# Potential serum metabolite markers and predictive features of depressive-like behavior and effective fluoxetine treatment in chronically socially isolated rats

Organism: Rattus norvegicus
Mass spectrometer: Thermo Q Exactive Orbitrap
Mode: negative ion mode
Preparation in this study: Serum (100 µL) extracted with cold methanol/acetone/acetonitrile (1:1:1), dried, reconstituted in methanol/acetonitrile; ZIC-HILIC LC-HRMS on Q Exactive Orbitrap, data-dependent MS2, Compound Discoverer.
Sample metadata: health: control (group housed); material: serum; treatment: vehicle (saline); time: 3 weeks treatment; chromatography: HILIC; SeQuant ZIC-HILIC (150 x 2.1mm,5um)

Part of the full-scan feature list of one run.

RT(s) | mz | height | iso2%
284 | 542.1117 | 1.7e4 | -
284 | 612.1144 | 1.6e4 | -
284 | 347.9853 | 1.5e4 | -
284 | 512.0842 | 1.4e4 | -
284 | 498.1007 | 1.2e4 | -
288 | 134.8962 | 2.1e5 | -
288 | 66.0097 | 9.9e4 | -
288 | 93.0466 | 5.4e4 | -
288 | 350.0450 | 5.4e4 | -
288 | 89.0021 | 4.8e4 | -
288 | 108.0468 | 3.3e4 | -
288 | 242.0130 | 2.6e4 | -
288 | 202.0414 | 2.5e4 | -
288 | 431.0766 | 2.3e4 | -
288 | 123.0465 | 1.8e4 | -
288 | 106.9821 | 1.5e4 | -
288 | 132.9014 | 1.3e4 | -
288 | 255.8219 | 1.2e4 | -
288 | 219.0322 | 1.2e4 | -
288 | 331.0425 | 1.0e4 | -
288 | 141.9248 | 1.0e4 | -
288 | 341.0877 | 9.9e3 | -
291 | 112.9870 | 2.7e5 | -
291 | 86.0002 | 2.3e5 | -
291 | 92.0351 | 2.0e5 | -
291 | 203.0375 | 1.0e5 | -
291 | 296.9797 | 9.9e4 | -
291 | 134.0482 | 9.0e4 | -
291 | 178.8812 | 7.8e4 | -
291 | 387.0504 | 7.6e4 | -
291 | 199.8057 | 7.1e4 | -
291 | 299.0770 | 5.7e4 | -
291 | 269.9608 | 5.1e4 | -
291 | 567.3176 | 3.1e4 | -
291 | 227.0678 | 2.4e4 | -
291 | 554.3161 | 2.3e4 | -
291 | 278.0700 | 2.2e4 | -
291 | 201.0354 | 2.1e4 | -
291 | 271.9577 | 2.0e4 | -
291 | 233.0475 | 1.7e4 | -
291 | 293.1240 | 1.7e4 | -
291 | 253.0929 | 1.6e4 | -
291 | 681.9862 | 1.4e4 | -
291 | 466.9833 | 1.3e4 | -
291 | 146.0292 | 1.3e4 | -
291 | 340.0110 | 1.1e4 | -
291 | 273.0419 | 1.0e4 | -
291 | 140.0113 | 8.2e3 | -
294 | 218.0674 | 1.1e5 | -
294 | 130.0521 | 1.0e5 | -
294 | 199.0386 | 5.9e4 | -
294 | 206.0134 | 4.3e4 | -
294 | 294.1015 | 4.2e4 | -
294 | 173.0575 | 4.1e4 | -
294 | 246.9915 | 3.8e4 | -
294 | 375.1941 | 2.3e4 | -
294 | 332.0365 | 2.1e4 | -
294 | 158.0468 | 2.0e4 | -
294 | 531.1507 | 1.5e4 | -
294 | 410.0161 | 1.4e4 | -
294 | 172.0624 | 1.4e4 | -
294 | 536.0792 | 1.3e4 | -
294 | 165.0778 | 1.3e4 | -
294 | 361.1504 | 9.2e3 | -
297 | 134.0485 | 2.7e5 | -
297 | 259.0181 | 2.6e4 | -
297 | 583.2562 | 1.2e4 | -
297 | 204.0129 | 1.1e4 | -
297 | 88.0411 | 1.1e4 | -
297 | 174.0028 | 9.0e3 | -
301 | 254.9711 | 6.1e4 | -
301 | 220.9766 | 5.1e4 | -
301 | 146.9842 | 1.5e4 | -
301 | 358.9552 | 1.2e4 | -
301 | 595.3849 | 1.2e4 | -
304 | 185.0229 | 2.0e5 | -
304 | 323.0706 | 1.1e5 | -
304 | 146.9671 | 9.7e4 | -
304 | 149.0464 | 9.0e4 | -
304 | 188.0030 | 8.4e4 | -
304 | 176.0183 | 8.4e4 | -
304 | 553.3014 | 7.1e4 | -
304 | 187.0201 | 5.5e4 | -
304 | 248.0775 | 4.2e4 | -
304 | 63.7466 | 4.0e4 | -
304 | 247.0631 | 3.4e4 | -
304 | 260.0020 | 2.7e4 | -
304 | 386.0664 | 2.5e4 | -
304 | 156.0314 | 2.4e4 | -
304 | 115.0050 | 2.4e4 | -
304 | 162.0240 | 1.8e4 | -
304 | 187.0983 | 1.8e4 | -
304 | 461.0970 | 1.7e4 | -
304 | 263.0579 | 1.4e4 | -
304 | 112.0417 | 1.4e4 | -
304 | 61.9899 | 1.1e4 | -
304 | 531.8536 | 9.7e3 | -
304 | 239.1041 | 9.4e3 | -
307 | 230.9971 | 3.0e5 | 4
307 | 195.0516 | 1.2e5 | -
307 | 71.0139 | 7.3e4 | -
307 | 239.0774 | 3.5e4 | -
307 | 212.0416 | 3.1e4 | -
307 | 138.0319 | 3.1e4 | -
307 | 333.0316 | 2.8e4 | -
307 | 348.1122 | 2.5e4 | -
307 | 254.9999 | 2.4e4 | -
307 | 378.1590 | 2.0e4 | -
307 | 373.1139 | 1.9e4 | -
307 | 343.0952 | 1.9e4 | -
307 | 305.0599 | 1.4e4 | -
307 | 439.1608 | 1.4e4 | -
307 | 200.0030 | 1.3e4 | -
307 | 252.9788 | 1.3e4 | -
307 | 325.0961 | 1.2e4 | -
307 | 254.8751 | 1.1e4 | -
307 | 237.0623 | 1.1e4 | -
307 | 187.0620 | 9.6e3 | -
307 | 171.9873 | 9.5e3 | -
307 | 188.0572 | 9.2e3 | -
307 | 347.1345 | 8.4e3 | -
307 | 277.0738 | 8.3e3 | -
307 | 210.0411 | 8.0e3 | -
311 | 335.1096 | 2.1e5 | -
311 | 458.0875 | 8.4e4 | -
311 | 305.0335 | 7.2e4 | -
311 | 145.0630 | 7.0e4 | -
311 | 433.1578 | 6.7e4 | -
311 | 351.1045 | 6.0e4 | -
311 | 125.0732 | 5.5e4 | -
311 | 272.0499 | 5.2e4 | -
311 | 365.1200 | 3.8e4 | -
311 | 421.1103 | 3.6e4 | -
311 | 127.0526 | 3.2e4 | -
311 | 155.0474 | 2.9e4 | -
311 | 169.0628 | 2.4e4 | -
311 | 143.0837 | 2.3e4 | -
311 | 406.9819 | 1.7e4 | -
311 | 482.1420 | 1.7e4 | -
311 | 339.0542 | 1.6e4 | -
311 | 247.0283 | 1.5e4 | -
311 | 408.9795 | 1.4e4 | -
311 | 68.0141 | 1.4e4 | -
311 | 383.0806 | 1.3e4 | -
311 | 322.0964 | 1.2e4 | -
311 | 98.9078 | 1.2e4 | -
311 | 345.1192 | 1.0e4 | -
311 | 401.1016 | 1.0e4 | -
311 | 833.5197 | 9.0e3 | -
314 | 245.1143 | 3.1e5 | -
314 | 167.0570 | 1.7e5 | -
314 | 250.0682 | 1.1e5 | -
314 | 265.0828 | 7.7e4 | -
314 | 119.9482 | 6.7e4 | -
314 | 132.0314 | 6.1e4 | -
314 | 235.0634 | 4.6e4 | -
314 | 223.0498 | 4.2e4 | -
314 | 218.0722 | 3.3e4 | -
314 | 431.0978 | 3.1e4 | -
314 | 236.0604 | 2.3e4 | -
314 | 186.0417 | 2.1e4 | -
314 | 188.0703 | 1.5e4 | -
314 | 269.1141 | 1.5e4 | -
314 | 230.0673 | 1.4e4 | -
314 | 281.0907 | 1.1e4 | -
314 | 102.0207 | 8.2e3 | -
317 | 157.0283 | 3.4e5 | -
317 | 219.0685 | 1.5e5 | -
317 | 159.0253 | 1.0e5 | -
317 | 251.0945 | 4.3e4 | -
317 | 92.9287 | 4.1e4 | -
317 | 308.1096 | 3.2e4 | -
317 | 421.1362 | 3.2e4 | -
317 | 539.2861 | 3.0e4 | -
317 | 438.1262 | 2.6e4 | -
317 | 121.9453 | 2.3e4 | -
317 | 249.0791 | 2.3e4 | -
317 | 153.0204 | 1.8e4 | -
317 | 323.0595 | 1.6e4 | -
317 | 162.9790 | 1.4e4 | -
317 | 417.1764 | 1.4e4 | -
317 | 305.0686 | 1.4e4 | -
317 | 154.9973 | 1.3e4 | -
317 | 197.0074 | 1.3e4 | -
317 | 269.9901 | 1.1e4 | -
317 | 138.9719 | 1.0e4 | -
317 | 423.1299 | 1.0e4 | -
321 | 126.9371 | 1.8e5 | -
321 | 201.0543 | 4.9e4 | -
321 | 411.1077 | 4.7e4 | -
321 | 234.0080 | 4.5e4 | -
321 | 211.0828 | 3.8e4 | -
321 | 94.9258 | 3.3e4 | -
321 | 165.0777 | 2.9e4 | -
321 | 203.0513 | 1.8e4 | -
321 | 218.9973 | 1.5e4 | -
321 | 413.1047 | 1.4e4 | -
321 | 167.8376 | 1.3e4 | -
321 | 182.0227 | 1.3e4 | -
321 | 263.0774 | 1.2e4 | -
321 | 303.0722 | 1.1e4 | -
321 | 175.0177 | 1.1e4 | -
321 | 173.0464 | 1.0e4 | -
321 | 162.9410 | 9.6e3 | -
321 | 221.9032 | 9.6e3 | -
321 | 158.8477 | 9.1e3 | -
324 | 277.0022 | 4.0e5 | 4
324 | 337.0388 | 4.4e4 | -
324 | 456.0718 | 3.1e4 | -
324 | 429.0820 | 2.9e4 | -
324 | 431.1418 | 2.5e4 | -
324 | 294.0650 | 1.8e4 | -
324 | 141.8692 | 1.8e4 | -
324 | 343.1397 | 1.6e4 | -
324 | 551.2861 | 1.0e4 | -
324 | 176.9944 | 9.5e3 | -
327 | 91.0043 | 4.1e5 | -
327 | 197.0462 | 5.4e4 | -
327 | 521.0714 | 4.7e4 | -
327 | 307.9693 | 3.9e4 | -
327 | 187.8618 | 2.8e4 | -
327 | 164.8370 | 2.5e4 | -
327 | 189.8589 | 2.3e4 | -
327 | 135.0311 | 2.3e4 | -
327 | 206.0497 | 1.8e4 | -
327 | 297.1529 | 1.5e4 | -
327 | 169.8349 | 1.4e4 | -
327 | 363.1298 | 1.3e4 | -
327 | 129.9769 | 1.1e4 | -
327 | 123.0101 | 1.1e4 | -
327 | 143.8662 | 9.0e3 | -
327 | 509.2172 | 8.5e3 | -
331 | 86.0001 | 3.0e5 | -
331 | 230.1148 | 2.8e5 | -
331 | 111.0213 | 2.0e5 | -
331 | 197.8086 | 1.3e5 | -
331 | 472.0662 | 1.3e5 | -
331 | 110.0261 | 1.3e5 | -
331 | 195.8114 | 1.1e5 | -
331 | 162.8401 | 9.9e4 | -
331 | 148.0415 | 4.1e4 | -
331 | 280.9503 | 3.2e4 | -
331 | 138.0319 | 3.0e4 | -
331 | 82.0302 | 2.1e4 | -
331 | 120.9978 | 1.9e4 | -
331 | 291.0987 | 1.5e4 | -
331 | 125.8744 | 1.5e4 | -
331 | 124.0416 | 1.4e4 | -
331 | 480.1261 | 1.4e4 | -
331 | 255.8222 | 1.4e4 | -
331 | 282.9473 | 1.3e4 | -
331 | 136.9925 | 1.1e4 | -
331 | 569.2539 | 9.3e3 | -
331 | 391.0997 | 9.3e3 | -
334 | 349.0888 | 2.3e5 | -
334 | 331.0783 | 1.7e5 | -
334 | 375.1297 | 1.5e5 | -
334 | 419.0942 | 1.1e5 | -
334 | 363.1044 | 8.0e4 | -
334 | 200.0572 | 6.9e4 | -
334 | 404.9663 | 6.4e4 | -
334 | 406.9634 | 6.0e4 | -
334 | 140.0365 | 5.9e4 | -
334 | 152.0363 | 5.7e4 | -
334 | 122.0260 | 5.3e4 | -
334 | 293.1103 | 4.1e4 | -
334 | 244.0285 | 4.1e4 | -
334 | 523.1078 | 4.0e4 | -
334 | 402.1154 | 2.5e4 | -
334 | 341.0796 | 2.4e4 | -
334 | 474.1842 | 2.3e4 | -
334 | 187.1095 | 2.3e4 | -
334 | 454.1138 | 2.1e4 | -
334 | 79.9566 | 2.1e4 | -
334 | 123.9722 | 2.0e4 | -
334 | 408.9604 | 2.0e4 | -
334 | 468.9724 | 1.8e4 | -
334 | 266.0912 | 1.6e4 | -
334 | 201.8028 | 1.4e4 | -
334 | 373.0022 | 1.4e4 | -
334 | 213.0887 | 1.2e4 | -
338 | 484.0664 | 2.4e5 | -
338 | 424.1030 | 1.6e5 | -
338 | 318.0206 | 1.3e5 | -
338 | 583.2555 | 1.0e5 | -
338 | 475.0662 | 9.1e4 | -
338 | 536.2094 | 9.1e4 | -
338 | 152.9987 | 5.8e4 | -
338 | 320.0177 | 5.1e4 | -
338 | 150.0241 | 4.0e4 | -
338 | 505.0768 | 3.2e4 | -
338 | 513.1358 | 3.0e4 | -
338 | 758.3547 | 3.0e4 | -
338 | 485.9783 | 2.2e4 | -
338 | 619.2329 | 2.2e4 | -
338 | 316.0495 | 1.4e4 | -
338 | 257.8193 | 1.4e4 | -
338 | 153.0316 | 1.4e4 | -
338 | 297.9558 | 1.3e4 | -
338 | 181.0516 | 1.2e4 | -
338 | 116.9222 | 9.8e3 | -
341 | 261.0073 | 3.5e5 | 4
341 | 160.0414 | 3.3e5 | -
341 | 103.0411 | 2.3e5 | -
341 | 75.0089 | 1.3e5 | -
341 | 269.0666 | 1.3e5 | -
341 | 173.0100 | 1.1e5 | -
341 | 158.0468 | 9.9e4 | -
341 | 246.9918 | 9.8e4 | -
341 | 554.3157 | 4.9e4 | -
341 | 516.1391 | 4.3e4 | -
341 | 525.2702 | 4.2e4 | -
341 | 481.0016 | 4.1e4 | -
341 | 472.0012 | 4.1e4 | -
341 | 502.0120 | 3.4e4 | -
341 | 324.9747 | 2.8e4 | -
341 | 159.0337 | 2.4e4 | -
341 | 265.0111 | 1.7e4 | -
341 | 471.1194 | 1.4e4 | -
341 | 414.0964 | 1.2e4 | -
341 | 60.0004 | 1.1e4 | -
344 | 231.0988 | 2.1e5 | -
344 | 473.1808 | 1.0e5 | -
344 | 533.1441 | 8.4e4 | -
344 | 188.9871 | 5.9e4 | -
344 | 217.0529 | 5.2e4 | -
344 | 755.2890 | 5.2e4 | -
344 | 329.0447 | 3.1e4 | -
344 | 380.1748 | 2.5e4 | -
344 | 239.9874 | 1.9e4 | -
344 | 260.0775 | 1.7e4 | -
344 | 524.1442 | 1.7e4 | -
344 | 61.9898 | 1.1e4 | -
344 | 89.0072 | 8.3e3 | -
348 | 308.1173 | 3.3e5 | -
348 | 86.0002 | 3.0e5 | -
348 | 619.2724 | 1.3e5 | 6
348 | 155.0474 | 1.1e5 | -
348 | 135.9722 | 8.8e4 | -
348 | 507.1649 | 8.2e4 | -
348 | 236.9714 | 6.7e4 | -
348 | 311.0773 | 4.9e4 | -
348 | 807.4312 | 4.9e4 | -
348 | 188.9504 | 4.8e4 | -
348 | 133.0152 | 4.3e4 | -
348 | 470.3487 | 4.1e4 | -
348 | 236.0525 | 2.7e4 | -
348 | 114.0209 | 2.3e4 | -
348 | 599.2622 | 2.2e4 | -
348 | 466.2044 | 1.8e4 | -
348 | 629.2990 | 1.8e4 | -
348 | 204.9930 | 1.6e4 | -
348 | 695.3266 | 1.5e4 | -
348 | 89.0090 | 1.2e4 | -
348 | 287.0774 | 1.2e4 | -
348 | 111.0101 | 1.1e4 | -
348 | 200.9982 | 8.8e3 | -
351 | 232.9764 | 3.9e5 | -
351 | 112.9870 | 3.5e5 | -
351 | 389.1202 | 3.0e5 | -
351 | 336.1518 | 1.5e5 | -
351 | 235.0687 | 1.5e5 | -
351 | 282.1346 | 1.4e5 | -
351 | 66.0097 | 1.3e5 | -
351 | 206.0827 | 1.1e5 | -
351 | 157.0377 | 1.1e5 | -
351 | 96.0099 | 9.8e4 | -
351 | 243.9681 | 9.7e4 | -
351 | 362.1013 | 7.1e4 | -
351 | 653.2568 | 5.9e4 | -
351 | 145.0518 | 5.6e4 | -
351 | 276.0181 | 5.5e4 | -
351 | 186.0931 | 4.8e4 | -
351 | 106.0239 | 4.8e4 | -
351 | 144.0830 | 4.5e4 | -
351 | 399.1475 | 4.4e4 | -
351 | 303.0542 | 4.3e4 | -
351 | 186.0463 | 4.1e4 | -
351 | 99.9267 | 3.9e4 | -
351 | 159.0308 | 3.9e4 | -
351 | 93.0101 | 3.7e4 | -
351 | 153.0205 | 3.4e4 | -
351 | 502.1566 | 3.2e4 | -
351 | 263.0228 | 3.2e4 | -
351 | 109.0308 | 2.9e4 | -
351 | 364.0167 | 2.7e4 | -
351 | 511.2546 | 2.5e4 | -
351 | 126.0209 | 2.2e4 | -
351 | 364.0980 | 2.1e4 | -
351 | 432.1510 | 1.8e4 | -
351 | 124.0165 | 1.4e4 | -
351 | 351.0566 | 1.4e4 | -
351 | 171.0672 | 1.0e4 | -
354 | 147.0310 | 3.1e5 | -
354 | 92.0351 | 2.8e5 | -
354 | 129.0570 | 2.5e5 | -
354 | 83.0255 | 8.7e4 | -
354 | 71.0139 | 6.8e4 | -
354 | 444.3328 | 5.2e4 | -
354 | 138.0320 | 3.6e4 | -
